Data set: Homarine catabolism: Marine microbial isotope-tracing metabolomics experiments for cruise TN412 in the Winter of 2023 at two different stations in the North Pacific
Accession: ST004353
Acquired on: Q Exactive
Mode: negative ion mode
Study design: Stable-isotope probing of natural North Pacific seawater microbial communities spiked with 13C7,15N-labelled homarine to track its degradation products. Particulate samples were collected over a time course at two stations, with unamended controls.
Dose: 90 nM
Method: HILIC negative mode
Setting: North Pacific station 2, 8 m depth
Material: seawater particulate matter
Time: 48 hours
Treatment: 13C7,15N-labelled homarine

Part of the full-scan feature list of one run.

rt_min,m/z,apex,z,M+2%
19.60,127.050,1.5e5,-,-
19.60,108.056,1.5e5,-,-
19.60,135.055,1.3e5,-,-
19.60,190.073,1.3e5,-,-
19.60,94.004,1.3e5,-,-
19.60,138.030,1.2e5,-,-
19.60,173.083,1.2e5,-,-
19.60,134.071,1.2e5,-,-
19.60,104.024,1.1e5,-,-
19.60,117.020,1.1e5,-,-
19.60,179.057,1.0e5,-,-
19.60,119.060,1.0e5,-,-
19.60,135.067,9.6e4,-,-
19.60,73.016,9.5e4,-,-
19.60,191.093,9.4e4,-,-
19.60,94.040,9.2e4,-,-
19.60,184.062,9.1e4,-,-
19.60,174.067,8.8e4,-,-
19.60,188.057,8.4e4,-,-
19.60,164.082,7.9e4,-,-
19.60,191.057,7.6e4,-,-
19.60,176.057,7.5e4,-,-
19.60,200.094,7.4e4,-,-
19.60,147.030,7.2e4,-,-
19.60,123.030,6.4e4,-,-
19.60,180.077,6.0e4,-,-
19.60,115.014,5.9e4,-,-
19.60,148.062,5.9e4,-,-
19.60,162.078,5.8e4,-,-
19.60,119.035,5.7e4,-,-
19.60,204.089,5.5e4,-,-
19.60,232.084,5.4e4,-,-
19.60,192.077,4.8e4,-,-
19.60,177.041,4.8e4,-,-
19.60,137.054,4.8e4,-,-
19.60,182.056,4.3e4,-,-
19.60,135.038,4.0e4,-,-
19.60,112.050,3.9e4,-,-
19.62,80.964,4.1e5,-,-
19.62,61.001,1.2e5,-,-
19.62,210.059,9.8e4,-,-
19.62,142.040,7.5e4,-,-
19.62,174.078,5.9e4,-,-
19.62,112.998,5.6e4,-,-
19.62,168.041,4.1e4,-,-
19.63,214.933,9.6e4,-,-
19.63,184.937,6.5e4,-,-
19.63,286.889,5.8e4,-,-
19.63,68.024,4.4e4,-,-
19.65,89.023,6.8e4,-,-
19.65,338.896,6.1e4,-,-
19.65,93.020,5.2e4,-,-
19.67,198.956,6.0e4,-,-
19.68,87.044,2.4e5,-,-
19.68,91.021,2.2e5,-,-
19.70,214.080,1.4e5,-,-
19.70,142.962,4.5e4,-,-
19.70,88.003,4.2e4,-,-
19.70,168.077,4.2e4,-,-
19.71,157.015,3.3e5,-,-
19.71,256.911,5.8e4,-,-
19.71,164.939,4.4e4,-,-
19.71,208.950,4.1e4,-,-
19.73,61.001,3.7e5,-,-
19.73,212.132,4.9e4,-,-
19.77,61.017,4.0e5,-,-
19.77,212.236,4.3e4,-,-
19.77,230.105,4.2e4,-,-
19.79,245.914,5.1e4,-,-
19.79,141.066,4.3e4,-,-
19.81,158.925,5.1e4,-,-
19.82,61.001,1.6e5,-,-
19.82,346.877,5.2e4,-,-
19.82,212.017,4.3e4,-,-
19.84,85.040,5.4e4,-,-
19.84,72.992,4.7e4,-,-
19.84,229.084,4.7e4,-,-
19.84,93.018,4.5e4,-,-
19.84,148.112,4.2e4,-,-
19.84,96.044,4.1e4,-,-
19.85,203.057,4.8e4,-,-
19.85,112.984,4.5e4,-,-
19.87,214.081,1.5e5,-,-
19.87,188.954,9.1e4,-,-
19.87,256.891,5.0e4,-,-
19.87,174.974,4.4e4,-,-
19.87,283.637,4.4e4,-,-
19.88,211.912,7.3e4,-,-
19.88,318.858,4.0e4,-,-
19.91,137.940,1.0e5,-,-
19.91,61.027,5.2e4,-,-
19.95,61.002,1.9e5,-,-
19.95,171.138,5.1e4,-,-
19.95,173.977,4.4e4,-,-
19.98,232.924,5.2e4,-,-
19.98,95.979,4.1e4,-,-
20.02,212.131,4.3e4,-,-
20.06,162.030,5.2e4,-,-
20.06,155.035,4.9e4,-,-
20.06,215.009,4.3e4,-,-
20.06,131.043,4.2e4,-,-
20.06,243.100,4.1e4,-,-
20.07,95.060,8.1e4,-,-
20.07,199.062,4.8e4,-,-
20.07,178.073,4.6e4,-,-
20.07,115.050,4.5e4,-,-
20.09,253.903,6.4e4,-,-
20.09,99.055,4.9e4,-,-
20.12,107.037,5.7e4,-,-
20.12,123.038,5.0e4,-,-
20.12,85.003,4.8e4,-,-
20.12,163.051,4.1e4,-,-
20.12,125.071,4.0e4,-,-
20.13,213.074,1.4e5,-,-
20.13,192.972,4.5e4,-,-
20.16,168.041,4.6e4,-,-
20.18,176.082,7.0e4,-,-
20.18,185.046,5.6e4,-,-
20.18,112.050,4.3e4,-,-
20.18,203.928,4.0e4,-,-
20.20,244.904,5.0e4,-,-
20.21,215.009,6.5e4,-,-
20.21,346.877,4.8e4,-,-
20.23,286.889,5.8e4,-,-
20.24,73.016,1.2e5,-,-
20.24,146.054,7.5e4,-,-
20.24,181.072,4.5e4,-,-
20.24,93.019,4.3e4,-,-
20.26,134.071,1.1e5,-,-
20.26,139.050,1.1e5,-,-
20.26,127.050,1.1e5,-,-
20.26,220.084,5.5e4,-,-
20.26,71.013,5.4e4,-,-
20.26,241.084,5.4e4,-,-
20.26,115.014,5.3e4,-,-
20.26,123.030,4.7e4,-,-
20.26,190.062,4.5e4,-,-
20.26,149.962,4.4e4,-,-
20.26,85.003,4.2e4,-,-
20.27,61.017,2.3e5,-,-
20.27,116.034,6.0e4,-,-
20.27,96.019,4.6e4,-,-
20.27,232.084,3.9e4,-,-
20.29,149.054,6.0e4,-,-
20.29,243.100,4.0e4,-,-
20.32,218.068,4.0e4,-,-
20.34,172.976,1.3e5,-,-
20.35,164.939,5.0e4,-,-
20.37,130.040,3.8e5,-,-
20.37,61.001,2.7e5,-,-
20.37,144.056,1.9e5,-,-
20.37,100.984,1.5e5,-,-
20.37,183.067,9.1e4,-,-
20.37,203.093,8.8e4,-,-
20.37,160.062,8.1e4,-,-
20.37,169.051,7.7e4,-,-
20.37,199.062,5.1e4,-,-
20.37,162.030,4.8e4,-,-
20.37,153.030,4.7e4,-,-
20.37,108.044,4.4e4,-,-
20.37,164.065,4.4e4,-,-
20.37,92.013,4.3e4,-,-
20.37,217.073,3.9e4,-,-
20.38,117.020,8.0e4,-,-
20.38,225.089,6.0e4,-,-
20.38,245.914,4.2e4,-,-
20.38,137.054,4.2e4,-,-
20.38,147.055,4.1e4,-,-
20.40,84.044,5.1e4,-,-
20.40,230.105,5.1e4,-,-
20.40,124.039,4.3e4,-,-
20.40,107.060,4.2e4,-,-
20.40,83.032,3.9e4,-,-
20.43,61.027,7.9e4,-,-
20.43,146.046,4.5e4,-,-
20.43,255.100,4.2e4,-,-
20.51,61.002,2.3e5,-,-
20.51,148.112,4.8e4,-,-
20.51,148.062,4.6e4,-,-
20.54,61.017,2.2e5,-,-
20.55,117.091,5.5e4,-,-
20.57,213.074,1.4e5,-,-
20.57,133.984,8.1e4,-,-
20.59,61.027,6.9e4,-,-
20.60,265.910,6.3e4,-,-
20.60,315.884,4.4e4,-,-
20.60,212.236,4.2e4,-,-
20.62,61.017,3.7e5,-,-
20.62,203.928,4.7e4,-,-
20.62,196.062,4.2e4,-,-
20.65,125.071,4.9e4,-,-
20.66,117.020,1.2e5,-,-
20.66,219.088,4.2e4,-,-
20.66,123.038,4.1e4,-,-
20.68,61.001,2.1e5,-,-
20.68,114.019,1.3e5,-,-
20.68,314.881,4.8e4,-,-
20.68,168.041,4.5e4,-,-
20.68,85.003,3.9e4,-,-
20.70,147.055,4.5e4,-,-
20.70,241.084,4.3e4,-,-
20.70,123.030,4.3e4,-,-
20.74,214.080,1.1e5,-,-
20.74,286.889,4.8e4,-,-
20.74,174.974,4.6e4,-,-
20.74,173.977,4.2e4,-,-
20.76,217.073,5.0e4,-,-
20.76,218.068,4.4e4,-,-
20.76,168.077,4.2e4,-,-
20.77,61.027,6.7e4,-,-
20.77,78.918,5.2e4,-,-
20.77,230.105,4.9e4,-,-
20.77,109.003,4.1e4,-,-
20.79,61.001,3.5e5,-,-
20.79,236.915,4.9e4,-,-
20.79,142.962,4.3e4,-,-
20.80,225.089,5.2e4,-,-
20.84,155.035,4.7e4,-,-
20.84,185.046,4.0e4,-,-
20.84,146.046,3.9e4,-,-
20.85,118.040,3.8e5,-,-
20.87,61.017,4.3e5,-,-
20.87,212.235,4.2e4,-,-
20.88,137.940,1.7e5,-,-
20.88,162.959,4.0e4,-,-
20.91,112.984,5.1e4,-,-
20.91,211.073,4.0e4,-,-
20.93,61.027,5.1e4,-,-
20.93,256.947,5.0e4,-,-
20.94,245.914,4.1e4,-,-
20.96,119.035,4.3e4,-,-
20.98,121.059,4.9e4,-,-
20.98,211.917,4.0e4,-,-
20.98,157.011,4.0e4,-,-
20.99,61.001,2.6e5,-,-
21.01,177.041,5.6e4,-,-
21.01,164.065,4.6e4,-,-
21.01,156.041,4.3e4,-,-
21.04,76.987,3.3e5,-,-
21.04,111.936,4.3e4,-,-
21.13,61.017,2.1e5,-,-
21.15,61.027,7.0e4,-,-
21.16,135.944,3.9e5,-,-
21.16,61.017,3.8e5,-,-
21.19,119.024,1.7e5,-,-
21.19,168.041,4.9e4,-,-
21.19,153.030,4.8e4,-,-
21.21,196.062,4.7e4,-,-
21.21,229.084,4.4e4,-,-
21.22,185.046,5.4e4,-,-
21.22,177.041,5.1e4,-,-
21.22,167.057,4.3e4,-,-
21.24,90.009,4.0e5,-,-
21.24,171.067,3.3e5,-,-
21.24,157.051,3.1e5,-,-
21.24,123.019,1.3e5,-,-
21.24,137.046,1.2e5,-,-
21.24,174.078,8.4e4,-,-
21.24,176.057,6.4e4,-,-
21.24,123.030,5.9e4,-,-
21.24,190.062,5.8e4,-,-
21.24,176.082,5.8e4,-,-
21.24,96.032,5.5e4,-,-
21.24,203.057,5.4e4,-,-
21.24,78.918,5.4e4,-,-
21.24,96.019,5.2e4,-,-
21.24,156.041,5.2e4,-,-
21.24,118.004,4.9e4,-,-
21.24,170.047,4.8e4,-,-
21.24,182.056,4.5e4,-,-
21.24,64.018,4.5e4,-,-
21.26,117.020,9.4e4,-,-
21.26,161.082,9.0e4,-,-
21.26,232.084,4.6e4,-,-
21.26,255.100,4.2e4,-,-
21.27,66.017,5.5e4,-,-
21.27,212.017,4.0e4,-,-
21.27,218.068,3.9e4,-,-
21.29,61.036,6.6e4,-,-
21.29,199.062,5.3e4,-,-
21.30,192.077,4.0e4,-,-
21.33,214.081,1.1e5,-,-
21.33,207.088,4.2e4,-,-
21.35,174.940,7.5e4,-,-
21.38,256.911,7.8e4,-,-
21.38,186.933,4.7e4,-,-
21.40,295.888,4.3e4,-,-
21.43,61.027,6.0e4,-,-
21.43,236.915,4.6e4,-,-
21.44,215.009,4.9e4,-,-
21.44,135.038,4.5e4,-,-
21.44,314.881,4.4e4,-,-
21.46,141.066,5.7e4,-,-
21.46,191.975,4.1e4,-,-
21.47,141.965,4.2e4,-,-
21.51,61.027,6.5e4,-,-
21.52,61.004,5.6e4,-,-
21.52,167.057,4.5e4,-,-
21.52,244.903,4.1e4,-,-
21.54,61.115,1.4e5,-,-
21.54,286.889,5.0e4,-,-
21.57,61.017,2.6e5,-,-
21.57,95.979,4.0e4,-,-
21.57,162.959,4.0e4,-,-
21.58,213.074,1.3e5,-,-
21.60,117.020,7.2e4,-,-
21.60,107.037,5.7e4,-,-
21.60,98.966,4.6e4,-,-
21.61,99.055,4.0e4,-,-
21.65,135.038,4.5e4,-,-
21.66,253.903,7.2e4,-,-
21.66,265.910,5.2e4,-,-
21.66,188.094,4.0e4,-,-
21.71,61.036,5.3e4,-,-
21.71,148.062,4.3e4,-,-
21.71,157.011,4.2e4,-,-
21.72,203.928,5.8e4,-,-
21.72,168.077,5.3e4,-,-
21.72,180.077,5.1e4,-,-
21.72,244.903,4.5e4,-,-
21.72,164.065,4.5e4,-,-
21.72,153.066,4.3e4,-,-
21.72,124.014,3.9e4,-,-
21.79,61.017,3.8e5,-,-
21.79,246.930,7.4e4,-,-
21.79,211.912,5.0e4,-,-
21.79,346.878,4.3e4,-,-
21.82,119.024,2.1e5,-,-
21.82,108.056,1.0e5,-,-
21.82,117.020,9.8e4,-,-
21.82,147.055,6.5e4,-,-
21.82,158.072,6.1e4,-,-
21.82,245.914,6.0e4,-,-
21.82,217.073,4.9e4,-,-
21.82,122.966,4.9e4,-,-
21.82,136.014,4.5e4,-,-
21.82,190.062,4.4e4,-,-
21.83,196.062,4.8e4,-,-
21.83,139.937,4.0e4,-,-
21.85,232.924,4.0e4,-,-
21.86,61.005,6.1e4,-,-
21.86,211.917,4.0e4,-,-
21.88,256.911,6.4e4,-,-
21.90,93.028,4.1e4,-,-
21.93,201.078,1.0e5,-,-
21.93,117.020,8.0e4,-,-
21.93,84.044,7.0e4,-,-
21.93,94.040,7.0e4,-,-
21.93,225.089,5.7e4,-,-
21.93,108.044,5.6e4,-,-
21.93,93.045,5.4e4,-,-
21.93,153.030,5.2e4,-,-
21.93,71.013,4.8e4,-,-
21.93,229.084,4.3e4,-,-
21.93,132.039,4.1e4,-,-
21.93,123.038,3.9e4,-,-
21.93,92.013,3.9e4,-,-
21.99,131.043,4.5e4,-,-
22.02,191.975,4.2e4,-,-
22.02,218.068,4.0e4,-,-
22.04,61.028,5.9e4,-,-
22.04,286.889,5.5e4,-,-
22.04,256.947,5.0e4,-,-
22.10,256.891,5.7e4,-,-
22.10,207.088,4.4e4,-,-
22.15,243.100,4.4e4,-,-
22.16,61.036,5.6e4,-,-
22.16,211.073,4.3e4,-,-
22.18,76.987,4.4e5,-,-
22.18,112.051,4.9e4,-,-
22.19,177.041,5.8e4,-,-
22.19,80.011,4.2e4,-,-
22.21,130.040,4.3e5,-,-
22.21,114.019,1.6e5,-,-
22.21,190.073,1.5e5,-,-
22.21,205.073,8.7e4,-,-
22.21,135.038,5.0e4,-,-
22.21,182.056,4.8e4,-,-
22.21,83.032,4.7e4,-,-
22.21,220.084,4.3e4,-,-
22.21,144.019,4.1e4,-,-
22.22,165.077,7.6e4,-,-
22.24,245.914,4.5e4,-,-
22.25,139.062,4.4e4,-,-
22.27,214.081,1.2e5,-,-
22.27,211.912,4.2e4,-,-
22.29,158.072,5.4e4,-,-
22.29,129.055,4.0e4,-,-
22.30,117.020,1.1e5,-,-
22.32,232.084,5.1e4,-,-
22.32,192.077,4.9e4,-,-
22.33,185.046,4.8e4,-,-
22.35,61.017,2.5e5,-,-
22.35,109.941,9.7e4,-,-
22.35,244.903,5.7e4,-,-
22.36,137.940,1.8e5,-,-
22.36,85.040,8.1e4,-,-
22.36,102.019,4.8e4,-,-
22.36,219.088,4.6e4,-,-
22.38,186.933,5.7e4,-,-
